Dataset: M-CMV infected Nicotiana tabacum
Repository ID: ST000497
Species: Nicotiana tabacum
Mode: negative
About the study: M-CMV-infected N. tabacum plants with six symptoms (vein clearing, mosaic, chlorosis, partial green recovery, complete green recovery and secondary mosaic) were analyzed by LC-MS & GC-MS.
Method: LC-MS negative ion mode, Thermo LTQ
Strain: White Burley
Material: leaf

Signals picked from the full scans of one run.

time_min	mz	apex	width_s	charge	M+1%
3.17	999.7	1.5e3	3	-	-
3.17	750.2	1.4e3	2	-	-
3.17	289.1	1.3e3	3	-	-
3.17	775.9	1.3e3	2	-	-
3.17	772.0	1.2e3	2	1	58
3.17	684.4	1.0e3	3	1	55
3.17	314.1	1.0e3	4	-	-
3.17	527.0	1.0e3	3	1	46
3.17	435.3	9.5e2	12	-	-
3.17	912.9	6.7e2	4	-	-
3.17	529.1	6.5e2	4	-	-
3.17	572.0	6.3e2	4	-	-
3.18	777.8	4.9e3	3	1	54
3.18	431.2	2.2e3	2	1	19
3.18	627.1	1.6e3	2	1	21
3.18	774.0	1.6e3	2	1	33
3.18	424.1	1.4e3	2	-	-
3.18	673.3	1.3e3	3	1	47
3.18	626.2	1.2e3	2	-	-
3.18	307.0	1.1e3	4	-	-
3.18	526.1	1.1e3	4	-	-
3.18	625.1	1.0e3	3	-	-
3.18	470.5	9.8e2	2	-	-
3.18	302.0	9.6e2	4	-	-
3.18	433.3	9.0e2	7	-	-
3.18	277.3	9.0e2	4	-	-
3.18	515.3	7.9e2	4	1	53
3.18	672.7	7.2e2	7	-	-
3.18	914.7	7.1e2	3	-	-
3.18	471.6	6.1e2	2	-	-
3.18	541.0	5.4e2	5	-	-
3.18	344.1	5.1e2	5	-	-
3.19	839.5	1.4e3	3	1	39
3.19	442.3	1.2e3	3	-	-
3.19	709.6	1.1e3	3	-	-
3.19	411.2	1.1e3	2	-	-
3.19	525.2	7.5e2	4	-	-
3.19	299.5	6.3e2	4	-	-
3.20	725.4	2.4e3	2	1	46
3.20	457.0	2.0e3	3	-	-
3.20	160.3	1.9e3	7	-	-
3.20	317.4	1.3e3	2	-	-
3.20	86.3	1.2e3	12	-	-
3.20	543.4	1.1e3	2	1	45
3.20	723.2	1.1e3	2	1	34
3.20	413.1	1.0e3	2	-	-
3.20	670.4	8.4e2	3	-	-
3.20	658.0	7.9e2	2	-	-
3.20	236.3	7.7e2	2	-	-
3.20	311.1	7.5e2	8	-	-
3.20	443.3	6.9e2	2	-	-
3.20	841.5	5.1e2	4	-	-
3.21	313.1	1.2e3	3	-	-
3.21	321.2	8.8e2	2	-	-
3.21	465.2	8.1e2	7	-	-
3.21	545.3	5.3e2	7	-	-
3.21	686.2	5.2e2	5	-	-
3.21	275.2	1.9e3	3	1	24
3.21	405.3	1.0e3	3	-	-
3.21	476.1	6.3e2	9	-	-
3.21	372.8	6.0e2	3	-	-
3.22	237.0	1.5e3	5	-	-
3.22	467.3	1.1e3	3	1	41
3.22	399.1	1.0e3	3	-	-
3.22	416.3	6.4e2	3	-	-
3.24	598.1	2.6e3	5	1	35
3.24	365.2	2.2e3	2	1	34
3.24	693.2	1.2e3	3	1	44
3.24	657.4	1.2e3	2	1	39
3.24	349.0	8.9e2	4	-	-
3.24	720.5	6.5e2	5	1	39
3.24	238.2	6.1e2	6	-	-
3.24	493.4	5.6e2	3	-	-
3.24	695.3	5.1e2	11	-	-
3.25	315.2	2.1e3	3	-	-
3.25	571.1	1.5e3	7	1	50
3.25	573.2	9.8e2	7	-	-
3.25	557.3	8.2e2	7	-	-
3.25	575.3	6.0e2	5	-	-
3.25	855.3	5.9e2	3	-	-
3.25	585.5	5.7e2	4	-	-
3.26	413.2	3.2e3	3	1	29
3.26	455.0	6.6e2	4	-	-
3.26	506.4	5.5e2	3	-	-
3.26	731.1	2.1e3	2	-	-
3.26	451.3	1.4e3	3	1	26
3.26	871.5	8.8e2	6	1	56
3.26	596.4	7.2e2	2	-	-
3.27	670.2	1.1e3	2	1	69
3.27	579.3	5.4e2	7	-	-
3.28	404.9	5.9e2	5	-	-
3.28	427.2	5.9e2	7	-	-
3.28	388.2	5.9e2	9	-	-
3.29	367.1	1.5e3	3	-	-
3.29	285.2	1.1e3	3	-	-
3.29	363.3	8.7e2	3	-	-
3.29	369.1	6.0e2	5	-	-
3.29	460.3	5.4e2	5	-	-
3.30	236.3	9.7e2	5	-	-
3.30	209.1	8.8e2	8	-	-
